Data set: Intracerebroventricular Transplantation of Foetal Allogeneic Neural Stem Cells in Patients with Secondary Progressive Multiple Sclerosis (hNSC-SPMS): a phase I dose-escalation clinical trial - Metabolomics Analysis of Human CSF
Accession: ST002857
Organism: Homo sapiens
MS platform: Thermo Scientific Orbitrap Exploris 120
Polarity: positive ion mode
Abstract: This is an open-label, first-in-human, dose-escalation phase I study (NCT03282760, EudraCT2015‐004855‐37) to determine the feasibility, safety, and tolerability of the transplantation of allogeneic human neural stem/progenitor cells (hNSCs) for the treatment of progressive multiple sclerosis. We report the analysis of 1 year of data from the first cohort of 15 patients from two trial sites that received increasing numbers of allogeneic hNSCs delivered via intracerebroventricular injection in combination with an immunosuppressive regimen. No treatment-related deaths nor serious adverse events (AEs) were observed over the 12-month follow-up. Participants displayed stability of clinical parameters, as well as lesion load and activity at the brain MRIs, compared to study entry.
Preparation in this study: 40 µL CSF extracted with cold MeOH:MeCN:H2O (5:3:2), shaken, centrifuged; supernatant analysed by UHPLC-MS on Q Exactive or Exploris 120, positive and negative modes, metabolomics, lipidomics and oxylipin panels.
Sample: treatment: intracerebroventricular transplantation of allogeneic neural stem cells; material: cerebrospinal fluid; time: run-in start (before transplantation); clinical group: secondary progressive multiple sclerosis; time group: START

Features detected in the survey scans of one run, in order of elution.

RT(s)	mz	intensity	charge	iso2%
162	768.1368	6.3e4	-	-
162	338.1090	5.1e4	-	-
162	521.1184	1.3e5	1	-
162	745.1544	9.3e4	1	51
162	523.0976	5.8e4	-	-
162	469.3931	4.4e4	-	-
162	677.1225	3.8e4	-	-
163	83.0605	3.4e5	-	-
163	570.1712	3.3e5	1	28
163	87.0918	1.4e5	-	-
163	598.2023	5.1e4	1	-
163	165.1135	4.7e4	-	-
163	85.0762	5.1e5	-	-
163	912.1976	2.5e5	1	64
163	505.0871	1.6e5	1	20
163	123.0792	1.2e5	-	-
163	762.1806	9.8e4	1	50
163	97.0762	7.8e4	-	-
163	122.0714	4.5e4	-	-
163	372.1001	2.1e5	-	-
163	403.1275	1.9e5	1	13
163	424.3634	1.1e5	-	-
163	420.1541	9.0e4	-	-
163	776.2329	4.5e4	-	-
163	616.1224	4.4e4	-	-
163	763.0841	6.5e5	1	40
163	113.0711	5.4e5	-	-
163	99.0555	4.0e5	-	-
163	124.0871	3.9e5	-	-
163	655.1041	2.0e5	1	40
163	140.0819	1.4e5	-	-
163	128.1183	1.3e5	-	-
163	690.1413	1.3e5	1	-
163	785.0660	1.1e5	1	39
163	163.0978	9.5e4	-	-
163	110.0715	8.9e4	-	-
163	717.0783	8.1e4	-	-
163	696.0971	6.8e4	-	-
163	125.0711	6.6e4	-	-
163	107.0606	5.7e4	-	-
163	153.1135	5.4e4	-	-
163	673.1149	4.7e4	-	-
163	921.0405	4.6e4	-	-
163	613.1479	3.8e4	-	-
164	918.1535	2.7e5	-	-
164	380.3370	1.3e5	-	-
164	101.0711	9.4e4	-	-
164	597.2018	8.7e4	-	-
164	921.1500	7.2e4	1	-
164	363.3106	4.1e4	-	-
164	170.0964	8.1e4	-	-
164	397.2925	1.4e5	-	-
164	603.1583	5.7e4	-	-
164	916.1953	4.3e4	-	-
164	247.1666	3.6e5	-	-
164	917.1530	3.3e5	-	-
164	919.1518	2.2e5	1	-
164	336.3109	1.2e5	-	-
164	319.2844	8.0e4	-	-
165	495.2907	1.3e5	1	-
165	387.3105	1.1e5	1	-
165	622.0779	1.1e5	-	-
165	158.0964	9.4e4	-	-
165	141.1023	5.9e4	-	-
165	422.3477	4.8e4	-	-
165	405.3213	4.1e4	-	-
165	113.0711	5.1e5	-	-
165	124.0871	3.5e5	-	-
165	83.0604	1.9e5	-	-
165	707.4918	4.1e4	1	-
165	501.0867	7.8e4	1	35
165	304.2999	5.3e4	1	-
166	376.3186	4.7e4	-	-
166	785.1468	3.4e5	1	45
166	663.4664	1.2e5	1	-
166	723.1436	7.0e4	1	94
166	649.1456	4.3e4	-	-
166	780.1914	5.5e4	-	-
166	608.8771	3.1e5	-	-
166	658.5104	6.8e4	1	-
166	689.0651	5.2e4	-	-
166	931.2285	3.9e4	-	-
167	619.4396	3.0e5	1	7
167	427.2456	2.1e5	1	-
167	614.4842	1.6e5	1	-
167	873.1594	8.8e4	1	61
167	507.0946	7.4e4	-	-
167	229.1410	5.2e4	-	-
167	852.2304	4.8e5	1	57
167	447.1847	1.9e5	1	-
167	629.0985	3.0e5	1	27
167	565.0822	2.5e5	1	26
167	570.4578	2.2e5	1	-
167	840.1578	1.5e5	1	61
167	583.0930	1.5e5	1	24
167	561.1111	1.4e5	1	25
167	850.2516	8.3e4	-	-
167	799.1624	7.6e4	1	52
167	651.0804	6.3e4	-	-
167	467.1745	3.9e4	-	-
